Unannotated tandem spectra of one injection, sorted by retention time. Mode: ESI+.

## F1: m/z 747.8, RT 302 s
m/e,Rel. Int.
360.3,3
406.3,100
407.2,20
424.2,3
465.3,18
466.3,4

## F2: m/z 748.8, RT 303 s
m/e,Rel. Int.
291.2,2
360.3,3
378.3,2
406.3,100
407.3,23
408.3,5
424.2,4
465.4,18
466.4,5

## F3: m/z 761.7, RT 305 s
m/e,Rel. Int.
360.3,3
406.3,100
407.3,21
424.2,4
465.4,21
466.4,5
478.2,2

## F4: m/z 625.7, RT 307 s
m/e,Rel. Int.
305.3,3
309.3,2
333.2,8
350.2,2
351.2,100
352.2,18
369.2,33
370.2,5
588.2,3
589.3,6
590.2,2
606.2,13
607.3,83
608.2,22

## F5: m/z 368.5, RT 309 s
m/e,Rel. Int.
249.9,11
307.8,29
308.8,33
309.8,68
310.8,62
321.2,26
322.1,12
324.4,15
338.2,13
338.9,26
339.9,23
349.0,22
349.9,70
351.1,100

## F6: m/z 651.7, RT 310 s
m/e,Rel. Int.
305.3,3
309.3,3
333.3,9
349.3,3
351.3,81
352.3,3
359.3,7
369.3,27
377.3,65
378.3,5
395.3,24
615.3,5
632.3,10
633.3,100

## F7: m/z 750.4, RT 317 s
m/e,Rel. Int.
406.3,78
407.3,100
408.3,26
465.4,12
466.4,24
467.4,10
630.9,5
631.9,6
632.9,7
633.9,6
691.1,6
703.8,6
717.6,5
731.0,5

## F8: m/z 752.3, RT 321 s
m/e,Rel. Int.
408.3,45
495.3,100
497.3,48
605.1,41
631.4,47
634.8,52
692.9,52
694.0,68
705.5,47
709.4,56
719.4,46
732.9,51
733.7,59
735.1,42

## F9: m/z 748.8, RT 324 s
m/e,Rel. Int.
360.3,3
378.1,2
406.3,100
407.3,23
408.3,4
424.2,4
465.4,19
466.4,7
717.4,2
730.0,2

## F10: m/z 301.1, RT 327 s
m/e,Rel. Int.
170.8,18
171.9,16
175.9,24
226.0,21
231.8,26
232.8,25
245.0,18
254.9,20
271.9,24
272.8,20
282.0,49
282.9,100
283.9,60
284.9,15

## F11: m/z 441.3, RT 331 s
m/e,Rel. Int.
315.1,26
324.9,9
326.0,6
329.0,5
371.9,6
373.9,7
381.0,6
382.0,50
383.0,100
383.9,39
405.0,8
422.0,12
423.1,12
424.0,9

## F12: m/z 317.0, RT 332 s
m/e,Rel. Int.
190.9,6
248.9,4
256.9,5
257.8,9
258.8,6
259.8,43
271.0,5
272.9,4
280.8,9
288.7,6
298.0,33
299.0,100
300.0,11
301.9,5

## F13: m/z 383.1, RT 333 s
m/e,Rel. Int.
190.9,17
253.8,9
321.9,13
323.0,11
323.8,37
324.9,11
325.9,20
340.9,20
341.8,7
354.0,8
364.0,23
365.0,83
365.9,100
367.0,13

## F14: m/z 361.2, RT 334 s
m/e,Rel. Int.
213.8,83
231.9,7
268.3,4
291.8,6
299.9,4
301.9,11
303.0,14
303.9,6
318.9,6
331.9,6
342.0,58
343.0,100
343.9,52
345.0,5

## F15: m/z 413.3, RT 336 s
m/e,Rel. Int.
170.8,5
188.9,7
301.1,100
302.1,9
337.2,7
343.9,6
344.9,12
353.9,9
355.0,8
355.9,10
376.0,4
394.0,13
395.1,18
396.0,8

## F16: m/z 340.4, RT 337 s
m/e,Rel. Int.
265.1,8
271.9,6
281.9,5
282.9,5
295.0,5
297.0,6
304.2,10
311.0,7
312.0,10
321.0,91
322.0,83
323.0,78
324.0,14
324.9,100

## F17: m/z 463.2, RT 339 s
m/e,Rel. Int.
345.9,11
347.0,10
394.9,8
401.9,9
402.9,12
404.0,19
405.0,100
406.0,9
426.0,15
427.1,10
431.3,8
444.1,37
445.1,34
446.0,12

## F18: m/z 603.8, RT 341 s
m/e,Rel. Int.
265.2,41
483.3,43
486.9,36
487.8,42
544.2,41
545.0,65
546.0,96
547.0,45
567.0,90
568.0,61
584.7,100
585.3,44
585.9,69
586.4,38

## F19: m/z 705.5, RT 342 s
m/e,Rel. Int.
405.2,100
406.3,19
423.3,42
424.2,34
587.9,23
588.9,18
589.9,25
667.1,17
668.4,25
669.3,33
686.0,34
687.2,85
687.9,22
688.5,30

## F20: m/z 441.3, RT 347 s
m/e,Rel. Int.
315.1,16
324.9,6
325.9,5
371.8,6
374.0,10
382.0,34
382.9,100
383.9,31
396.0,5
411.8,5
414.0,4
422.0,16
423.1,16
424.0,12

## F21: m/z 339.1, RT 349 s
m/e,Rel. Int.
191.9,7
269.9,4
270.9,3
271.9,3
278.0,3
278.9,4
279.9,6
280.9,3
281.9,3
320.0,23
321.0,100
322.0,33
322.9,10
324.0,3

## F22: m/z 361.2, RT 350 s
m/e,Rel. Int.
213.9,50
231.9,7
291.9,9
301.1,4
301.9,5
303.0,13
304.0,8
318.9,7
331.9,6
342.0,59
343.0,100
344.0,77
345.1,11
360.8,4

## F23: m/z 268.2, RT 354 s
m/e,Rel. Int.
135.8,43
136.8,3
164.8,20
168.0,4
180.9,5
208.8,7
223.9,11
248.9,11
250.0,14
250.9,38
251.9,10
252.8,100
253.8,7
254.8,57

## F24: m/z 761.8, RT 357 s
m/e,Rel. Int.
406.3,100
407.3,20
462.3,4
465.4,21
466.4,5
478.2,14
693.8,4
702.4,5
703.3,6
714.8,5
715.9,5
742.3,5
743.2,7
744.1,6

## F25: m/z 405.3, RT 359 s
m/e,Rel. Int.
213.9,100
214.9,6
336.0,7
336.9,5
337.9,4
345.0,7
345.9,14
347.0,11
348.0,7
360.1,4
378.0,4
386.1,9
387.0,14
388.0,9

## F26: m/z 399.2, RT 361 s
m/e,Rel. Int.
206.8,20
329.9,42
331.0,25
332.0,15
338.0,14
339.0,13
341.0,16
341.8,15
356.9,32
368.0,36
379.9,47
381.0,100
382.0,89
383.0,13

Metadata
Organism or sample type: Pseudoalteromonas ruthenica
Acquired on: LTQ FT
Material: microbial culture
Method: flow-probe liquid microjunction sampling, LTQ FT, MS1
Project: 40 Microbial Strains Worldwide Real-Time Metabolomics Using Flow-Probe Raw Thermo Files
